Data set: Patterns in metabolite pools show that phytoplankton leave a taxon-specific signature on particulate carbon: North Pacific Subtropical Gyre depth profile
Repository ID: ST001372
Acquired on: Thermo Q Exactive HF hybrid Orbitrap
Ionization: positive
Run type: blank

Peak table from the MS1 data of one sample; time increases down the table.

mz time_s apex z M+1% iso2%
710.850 42 2.1e5 - - -
337.981 42 1.9e5 - - -
718.839 42 1.9e5 - - -
181.084 42 1.8e5 - - -
207.099 42 1.8e5 - - -
199.094 42 1.6e5 - - -
335.966 42 1.5e5 - - -
167.068 42 1.5e5 - - -
193.120 42 1.4e5 - - -
135.003 42 1.3e5 - - -
337.013 42 1.2e5 - - -
269.994 42 5.8e5 - - -
217.105 42 4.6e5 - - -
725.861 42 4.6e5 1 30 -
193.131 42 4.4e5 - - -
157.084 42 4.1e5 - - -
701.856 42 4.0e5 - - -
267.978 42 3.5e5 - - -
378.900 42 3.4e5 - - -
744.845 42 3.2e5 - - -
735.849 42 3.0e5 - - -
778.838 42 2.5e5 - - -
167.079 42 2.4e5 - - -
541.944 42 2.4e5 - - -
609.880 42 2.0e5 - - -
239.089 42 1.9e5 - - -
604.866 42 1.9e5 - - -
245.079 42 1.8e5 - - -
536.879 42 1.7e5 - - -
471.941 42 1.7e5 - - -
146.129 42 1.6e5 - - -
482.928 42 1.6e5 - - -
607.915 42 1.6e5 - - -
130.134 43 5.2e5 - - -
793.848 43 5.1e5 1 34 -
469.925 43 4.7e5 - - -
759.855 43 4.5e5 - - -
827.842 43 4.3e5 - - -
129.988 43 4.3e5 - - -
691.867 43 3.7e5 - - -
256.962 43 3.5e5 - - -
861.835 43 3.4e5 - - -
537.913 43 3.2e5 - - -
657.873 43 3.1e5 - - -
623.880 43 3.0e5 - - -
128.954 43 3.0e5 - - -
605.900 43 2.9e5 - - -
254.946 43 2.7e5 - - -
264.929 43 2.6e5 - - -
405.969 43 2.5e5 - - -
673.888 43 2.3e5 - - -
378.960 43 2.3e5 - - -
741.875 43 2.2e5 - - -
269.957 43 2.1e5 - - -
179.068 43 2.1e5 - - -
310.973 43 2.0e5 - - -
172.095 43 2.0e5 - - -
446.948 43 2.0e5 - - -
118.972 43 2.0e5 - - -
197.975 43 1.9e5 - - -
514.935 43 1.9e5 - - -
726.361 43 1.7e5 2 82 -
332.916 43 1.6e5 - - -
539.928 43 1.5e5 - - -
468.891 43 1.5e5 - - -
688.376 43 9.8e4 - - -
816.844 43 6.2e5 - - -
401.937 43 4.7e5 - - -
884.831 43 3.6e5 - - -
333.950 43 3.1e5 - - -
242.985 43 2.3e5 - - -
169.145 43 2.2e5 - - -
198.957 43 1.8e5 - - -
156.042 43 1.6e5 - - -
268.962 43 1.3e5 - - -
764.835 43 5.1e5 - - -
122.109 43 3.6e5 - - -
699.856 43 2.3e5 - - -
534.866 43 1.4e5 - - -
696.848 44 6.4e5 - - -
318.938 44 5.9e5 - - -
177.996 44 5.7e5 - - -
606.866 44 5.5e5 - - -
291.977 44 4.8e5 - - -
414.868 44 1.6e5 - - -
391.033 44 1.5e5 - - -
127.106 44 1.2e5 - - -
242.000 44 6.4e5 - - -
532.861 44 5.8e5 - - -
147.025 44 5.4e5 - - -
266.928 44 5.1e5 - - -
211.068 44 5.0e5 - - -
104.547 44 4.8e5 - - -
170.958 44 4.7e5 - - -
410.952 44 4.6e5 - - -
193.063 44 4.4e5 - - -
690.831 44 3.8e5 - - -
437.912 44 3.7e5 - - -
326.960 44 3.3e5 - - -
142.046 44 3.2e5 - - -
262.050 44 3.1e5 - - -
284.938 44 3.0e5 - - -
261.961 44 3.0e5 - - -
276.983 44 2.9e5 - - -
758.817 44 2.9e5 - - -
114.559 44 2.6e5 - - -
336.913 44 2.4e5 - - -
197.002 44 2.3e5 - - -
95.546 44 2.2e5 - - -
181.072 44 2.1e5 - - -
259.946 44 1.8e5 - - -
375.942 44 1.8e5 - - -
346.881 44 1.5e5 - - -
224.928 44 1.1e5 - - -
171.992 44 6.2e5 - - -
258.973 44 6.0e5 - - -
259.937 44 5.8e5 - - -
213.019 44 5.8e5 - - -
616.826 44 5.7e5 - - -
548.839 44 5.2e5 - - -
216.951 44 5.1e5 - - -
205.025 44 5.0e5 - - -
166.005 44 5.0e5 - - -
426.929 44 4.8e5 - - -
250.939 44 4.7e5 - - -
197.565 44 4.7e5 - - -
157.029 44 4.7e5 - - -
300.964 44 4.5e5 - - -
92.523 44 4.4e5 - - -
124.544 44 4.2e5 - - -
259.975 44 4.0e5 - - -
342.938 44 3.8e5 - - -
234.961 44 3.1e5 - - -
396.886 44 2.9e5 - - -
109.042 44 2.6e5 - - -
208.575 44 2.6e5 - - -
189.060 44 2.5e5 - - -
106.029 44 2.5e5 - - -
190.012 44 2.1e5 - - -
752.801 44 2.0e5 - - -
319.054 44 1.9e5 - - -
154.497 44 1.8e5 - - -
104.532 44 1.8e5 - - -
323.091 44 1.8e5 - - -
147.990 45 5.4e5 - - -
110.522 45 4.3e5 - - -
130.492 45 4.2e5 - - -
412.863 45 4.1e5 - - -
154.005 45 4.0e5 - - -
453.890 45 3.8e5 - - -
160.031 45 3.4e5 - - -
125.131 45 2.9e5 - - -
180.990 45 2.8e5 - - -
158.986 45 2.6e5 - - -
286.942 45 2.6e5 - - -
140.015 45 2.5e5 - - -
304.691 45 2.5e5 - - -
404.908 45 2.1e5 - - -
104.524 45 2.0e5 - - -
107.031 45 2.0e5 - - -
142.070 45 2.0e5 - - -
181.029 45 1.7e5 - - -
224.012 45 1.3e5 - - -
112.018 45 6.0e5 - - -
159.969 45 6.0e5 - - -
152.995 45 3.2e5 - - -
141.984 45 3.1e5 - - -
186.981 45 3.0e5 - - -
98.524 45 2.8e5 - - -
158.013 45 2.7e5 - - -
201.991 45 2.4e5 - - -
245.029 45 2.4e5 - - -
196.040 45 2.4e5 - - -
197.024 45 2.3e5 - - -
177.007 45 2.2e5 - - -
109.023 45 2.1e5 - - -
318.933 45 2.0e5 - - -
181.988 45 1.8e5 - - -
109.522 45 1.6e5 - - -
99.513 45 1.4e5 - - -
201.019 45 5.1e5 - - -
119.037 45 4.5e5 - - -
120.988 45 2.8e5 - - -
159.992 45 2.4e5 - - -
278.894 45 2.1e5 - - -
369.051 45 2.0e5 - - -
107.529 45 2.0e5 - - -
90.092 45 1.9e5 - - -
153.994 45 1.1e5 - - -
229.050 45 1.1e5 - - -
135.003 46 5.9e5 - - -
143.032 46 5.3e5 - - -
202.039 46 5.3e5 - - -
99.034 46 3.3e5 - - -
135.048 46 2.8e5 - - -
108.039 46 2.8e5 - - -
134.081 46 2.6e5 - - -
161.012 46 2.4e5 - - -
138.137 46 1.2e5 - - -
211.003 46 1.1e5 - - -
135.026 46 2.3e5 - - -
144.102 46 1.6e5 - - -
164.921 46 1.3e5 - - -
127.123 46 1.1e5 - - -
172.145 46 1.1e5 - - -
229.032 46 9.0e4 - - -
255.048 46 8.5e4 - - -
232.997 46 8.2e4 - - -
134.967 46 7.8e4 - - -
173.044 46 6.0e4 - - -
157.170 46 5.8e5 - - -
145.097 46 5.2e5 - - -
130.050 46 5.2e5 - - -
143.118 46 4.5e5 - - -
158.129 46 3.5e5 - - -
149.092 46 3.3e5 - - -
193.009 46 2.7e5 - - -
161.129 46 2.0e5 - - -
152.046 46 2.0e5 - - -
96.081 46 1.9e5 - - -
146.981 46 1.9e5 - - -
136.097 46 1.8e5 - - -
125.108 46 1.6e5 - - -
119.118 46 1.6e5 - - -
134.118 46 1.6e5 - - -
347.095 46 1.4e5 - - -
145.134 46 1.4e5 - - -
132.113 46 1.1e5 - - -
141.064 46 1.1e5 - - -
201.037 46 9.9e4 - - -
150.076 46 9.4e4 - - -
175.108 46 9.0e4 - - -
149.129 46 6.8e4 - - -
191.054 47 5.9e5 - - -
130.134 47 5.7e5 - - -
147.113 47 5.6e5 - - -
130.098 47 5.3e5 - - -
98.061 47 3.8e5 - - -
172.957 47 3.7e5 - - -
141.102 47 3.7e5 - - -
142.134 47 3.3e5 - - -
213.037 47 2.1e5 - - -
159.113 47 2.1e5 - - -
160.145 47 2.0e5 - - -
150.113 47 2.0e5 - - -
92.071 47 1.9e5 - - -
148.097 47 1.6e5 - - -
114.103 47 1.4e5 - - -
154.134 47 1.3e5 - - -
107.072 47 1.2e5 - - -
174.954 47 1.2e5 - - -
170.985 47 1.2e5 - - -
173.129 47 1.0e5 - - -
142.939 47 1.0e5 - - -
415.029 47 2.0e5 - - -
313.090 47 2.0e5 - - -
171.027 47 1.3e5 - - -
213.983 47 1.2e5 - - -
177.063 47 1.0e5 - - -
156.150 47 7.4e4 - - -
132.102 47 5.3e5 - - -
215.053 47 4.3e5 - - -
209.040 47 3.0e5 - - -
165.076 47 2.7e5 - - -
235.019 47 2.2e5 - - -
243.048 47 2.2e5 - - -
105.066 47 1.6e5 - - -
100.113 48 5.6e5 - - -
112.087 48 5.5e5 - - -
274.122 48 5.2e5 - - -
130.087 48 4.8e5 - - -
128.082 48 4.6e5 - - -
136.062 48 4.1e5 - - -
112.076 48 3.9e5 - - -
102.067 48 3.6e5 - - -
182.103 48 3.4e5 - - -
116.107 48 3.4e5 - - -
141.114 48 3.0e5 - - -
110.072 48 2.8e5 - - -
125.082 48 1.5e5 - - -
140.071 48 1.2e5 - - -
205.575 48 1.2e5 - - -
191.023 48 1.1e5 - - -
103.040 48 1.1e5 - - -
148.061 48 6.1e5 - - -
118.123 48 5.7e5 - - -
140.951 48 5.5e5 - - -
245.018 48 5.2e5 - - -
143.040 48 5.0e5 - - -
432.030 48 4.9e5 - - -
237.533 48 4.8e5 - - -
329.085 48 4.7e5 - - -
127.064 48 4.7e5 - - -
125.071 48 3.4e5 - - -
154.098 48 3.0e5 - - -
260.993 48 2.7e5 - - -
223.989 48 2.6e5 - - -
110.522 48 2.4e5 - - -
178.991 48 2.3e5 - - -
127.972 48 2.1e5 - - -
303.131 48 2.0e5 - - -
152.118 48 1.7e5 - - -
139.087 48 1.6e5 - - -
200.973 48 1.6e5 - - -
170.129 48 1.6e5 - - -
166.991 48 1.4e5 - - -
193.029 48 1.4e5 - - -
123.092 48 1.3e5 - - -
176.092 48 1.2e5 - - -
116.090 48 1.2e5 - - -
114.039 48 1.2e5 - - -
227.053 48 1.1e5 - - -
158.081 48 1.1e5 - - -
102.533 48 1.1e5 - - -
155.118 48 8.8e4 - - -
146.081 48 8.7e4 - - -
146.129 48 7.6e4 - - -
229.068 48 7.6e4 - - -
171.124 48 7.6e4 - - -
171.113 48 6.8e4 - - -
169.977 48 6.0e5 - - -
277.544 48 5.7e5 - - -
156.113 48 5.1e5 - - -
727.087 48 4.7e5 - - -
257.031 48 3.9e5 - - -
347.121 48 3.4e5 - - -
261.095 48 3.2e5 - - -
224.504 48 3.1e5 - - -
289.092 48 3.1e5 - - -
196.048 48 2.8e5 - - -
120.024 48 1.9e5 - - -
95.061 48 1.8e5 - - -
157.097 48 1.7e5 - - -
196.017 48 1.7e5 - - -
374.041 48 1.6e5 - - -
194.118 48 1.6e5 - - -
323.060 48 1.6e5 - - -
749.069 48 1.3e5 - - -
163.108 48 1.3e5 - - -
271.082 48 1.3e5 - - -
217.003 48 1.2e5 - - -
130.008 48 1.1e5 - - -
148.019 48 1.1e5 - - -
406.975 48 1.0e5 - - -
186.124 48 9.4e4 - - -
294.000 48 8.1e4 - - -
197.140 48 7.1e4 - - -
182.129 48 7.1e4 - - -
167.023 48 6.0e5 - - -
513.055 48 3.6e5 - - -
138.103 48 3.4e5 - - -
324.085 48 3.1e5 - - -
143.082 48 3.0e5 - - -
257.063 48 2.5e5 - - -
140.118 48 2.4e5 - - -
303.105 48 2.4e5 - - -
220.043 48 2.0e5 - - -
259.079 48 2.0e5 - - -
142.547 48 1.8e5 - - -
239.034 48 1.6e5 - - -
355.071 48 1.5e5 - - -
248.038 48 1.4e5 - - -
174.124 48 1.4e5 - - -
293.050 48 9.9e4 - - -
137.988 48 9.4e4 - - -
169.059 48 7.0e4 - - -
218.005 49 3.6e5 - - -
155.054 49 3.5e5 - - -
279.033 49 3.3e5 - - -
198.008 49 2.3e5 - - -
161.092 49 1.9e5 - - -
255.007 49 1.5e5 - - -
146.093 49 1.5e5 - - -
169.109 49 1.2e5 - - -
152.082 49 1.1e5 - - -
184.108 49 9.7e4 - - -
264.010 49 9.4e4 - - -
146.961 49 9.3e4 - - -
185.042 49 7.8e4 - - -
185.140 49 7.3e4 - - -
158.093 49 2.6e5 - - -
162.998 49 1.4e5 - - -
101.035 49 1.3e5 - - -
109.077 49 4.3e5 - - -
144.113 49 3.8e5 - - -
144.077 49 1.8e5 - - -
159.077 49 1.5e5 - - -
155.093 49 1.3e5 - - -
183.124 49 1.3e5 - - -
136.087 49 1.2e5 - - -
181.109 49 1.2e5 - - -
285.058 49 9.2e4 - - -
167.093 49 8.4e4 - - -
163.098 49 8.3e4 - - -
211.119 49 7.2e4 - - -
169.047 49 6.4e4 - - -
176.103 49 5.8e4 - - -
139.050 49 5.7e4 - - -
217.107 49 5.4e4 - - -
238.130 49 5.1e4 - - -
